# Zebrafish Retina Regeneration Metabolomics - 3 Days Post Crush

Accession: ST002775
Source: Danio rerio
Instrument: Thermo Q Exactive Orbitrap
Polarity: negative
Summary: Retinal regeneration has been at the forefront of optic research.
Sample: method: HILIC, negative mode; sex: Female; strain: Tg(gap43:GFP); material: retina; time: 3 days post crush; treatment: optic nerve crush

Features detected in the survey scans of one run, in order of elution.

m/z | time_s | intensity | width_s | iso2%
350.861 | 543 | 3.4e5 | 9 | 13
313.932 | 543 | 3.3e5 | 7 | -
273.884 | 543 | 3.1e5 | 12 | -
290.894 | 543 | 2.0e5 | 12 | -
171.029 | 543 | 1.4e5 | 12 | -
274.881 | 543 | 1.3e5 | 10 | -
368.872 | 543 | 1.2e5 | 7 | -
288.910 | 544 | 1.9e5 | 12 | -
101.060 | 545 | 1.2e6 | 4 | -
237.871 | 546 | 2.1e5 | 118 | -
239.872 | 546 | 1.2e5 | 109 | -
605.195 | 547 | 5.5e5 | 6 | -
575.184 | 547 | 5.2e5 | 6 | -
369.591 | 547 | 2.6e5 | 7 | -
240.871 | 548 | 3.3e5 | 118 | -
389.092 | 548 | 1.1e5 | 4 | -
321.115 | 549 | 1.9e5 | 44 | -
412.955 | 549 | 1.3e5 | 28 | -
101.023 | 550 | 3.2e5 | 5 | -
101.060 | 553 | 1.2e6 | 24 | -
343.038 | 554 | 3.3e5 | 22 | 28
204.026 | 554 | 1.5e5 | 29 | -
188.010 | 554 | 1.1e5 | 29 | -
236.992 | 555 | 8.8e5 | 32 | -
283.029 | 555 | 6.8e5 | 36 | -
254.949 | 555 | 5.6e5 | 32 | 19
379.005 | 555 | 4.6e5 | 22 | 31
238.981 | 555 | 2.3e5 | 32 | -
234.872 | 555 | 2.1e5 | 119 | -
178.960 | 555 | 1.2e5 | 34 | -
101.023 | 557 | 2.9e5 | 8 | -
238.870 | 557 | 2.2e5 | 124 | -
271.999 | 557 | 1.8e5 | 105 | -
168.077 | 557 | 1.6e5 | 48 | -
116.926 | 557 | 1.3e5 | 17 | -
203.023 | 558 | 2.3e6 | 31 | -
202.026 | 558 | 2.0e6 | 30 | -
187.010 | 558 | 7.1e5 | 30 | -
359.016 | 558 | 1.6e5 | 57 | -
238.990 | 559 | 1.3e5 | 31 | -
